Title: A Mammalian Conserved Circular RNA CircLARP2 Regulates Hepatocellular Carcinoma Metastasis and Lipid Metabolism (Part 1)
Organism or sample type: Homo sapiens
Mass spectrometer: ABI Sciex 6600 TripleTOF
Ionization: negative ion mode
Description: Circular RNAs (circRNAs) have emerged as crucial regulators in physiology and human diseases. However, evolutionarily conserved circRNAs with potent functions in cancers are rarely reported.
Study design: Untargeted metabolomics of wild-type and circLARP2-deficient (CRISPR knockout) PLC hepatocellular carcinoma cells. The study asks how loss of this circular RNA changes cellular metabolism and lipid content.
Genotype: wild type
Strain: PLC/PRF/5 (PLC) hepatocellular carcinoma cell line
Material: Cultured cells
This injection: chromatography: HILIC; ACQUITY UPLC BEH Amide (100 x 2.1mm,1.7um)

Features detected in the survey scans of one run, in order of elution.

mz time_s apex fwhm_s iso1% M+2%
1055.033 314 7.0e3 9 - -
1178.042 314 5.5e3 7 - -
1096.547 314 4.5e3 7 - -
794.538 314 4.4e3 12 - -
876.276 314 2.8e3 13 - -
63.854 314 2.5e3 4 - -
1180.399 314 2.2e3 6 - -
141.589 314 1.9e3 6 - -
839.075 314 1.8e3 5 - -
550.311 314 1.8e3 8 - -
1090.986 314 1.7e3 3 - -
64.031 314 1.6e3 6 - -
650.020 314 1.6e3 6 - -
1137.031 314 7.3e3 5 138 -
882.054 314 6.5e3 16 - -
838.557 314 5.3e3 7 - -
1179.715 314 3.3e3 8 - -
184.058 314 2.7e3 9 - -
758.068 314 2.2e3 7 - -
79.397 314 1.7e3 9 - -
374.008 314 1.6e3 5 - -
63.952 314 1.5e3 7 - -
801.027 314 1.3e3 4 - -
411.981 314 1.2e3 4 - -
838.042 315 7.8e3 12 - -
308.033 315 7.8e3 6 - -
472.035 315 7.5e3 16 - -
1167.040 315 6.9e3 5 - -
1055.051 315 5.3e3 5 30 -
1003.567 315 4.3e3 5 - -
512.068 315 3.4e3 3 - -
921.552 315 2.6e3 4 58 -
1178.527 315 2.6e3 5 - -
1014.549 315 2.3e3 6 - -
1179.762 315 1.5e3 5 - -
1056.014 315 1.2e3 5 - -
96.474 315 1.1e3 4 - -
391.021 315 1.1e3 8 - -
809.522 315 1.1e3 5 - -
712.796 316 7.2e3 16 - -
800.046 316 7.2e3 6 - -
932.032 316 5.3e3 7 57 -
594.082 316 3.6e3 3 - -
1126.578 316 3.2e3 6 - -
433.030 316 2.6e3 3 - -
632.057 316 2.2e3 9 - -
761.047 316 2.0e3 3 - -
1097.724 316 2.0e3 3 112 -
1153.060 316 1.9e3 7 - -
840.080 316 1.8e3 3 - -
305.874 316 1.7e3 12 - -
568.012 316 1.6e3 6 - -
865.023 316 1.5e3 9 - -
390.655 316 1.3e3 14 - -
729.060 316 1.2e3 12 - -
839.057 316 1.2e3 3 - -
1086.088 316 1.2e3 5 - -
947.010 316 1.1e3 3 - -
879.553 316 8.8e3 7 - -
921.052 316 8.7e3 9 17 -
973.027 316 7.1e3 6 22 -
891.033 316 5.7e3 9 20 -
1152.389 316 5.7e3 4 - -
1096.039 316 5.5e3 10 - -
1180.056 316 4.3e3 5 - -
701.025 316 3.3e3 18 - -
895.026 316 3.3e3 3 - -
594.062 316 1.9e3 7 - -
620.011 316 1.9e3 9 - -
1029.033 316 1.9e3 7 - -
550.298 316 1.9e3 6 - -
1101.024 316 1.9e3 5 - -
64.046 316 1.9e3 4 - -
702.004 316 1.7e3 3 - -
1180.745 316 1.5e3 3 - -
850.516 316 1.5e3 3 - -
144.022 316 1.5e3 4 - -
1092.003 316 1.5e3 5 - -
1179.054 316 1.5e3 9 - -
351.028 316 1.5e3 4 - -
444.082 316 1.5e3 4 - -
1097.060 316 1.5e3 3 - -
292.006 316 1.2e3 5 - -
456.011 316 1.2e3 8 - -
483.044 316 1.2e3 8 - -
880.535 316 1.2e3 7 - -
1137.587 316 1.2e3 5 - -
427.022 317 7.1e3 4 - -
850.038 317 2.7e3 9 - -
958.016 317 2.0e3 4 - -
1039.786 317 1.5e3 4 - -
809.034 317 1.5e3 9 - -
1059.025 317 3.3e3 14 - -
973.546 317 2.9e3 5 - -
1151.022 317 2.5e3 18 38 -
801.051 317 2.3e3 14 - -
472.042 318 6.3e3 5 - -
430.069 318 4.5e3 4 - -
608.971 318 2.3e3 5 - -
1178.550 318 1.9e3 5 - -
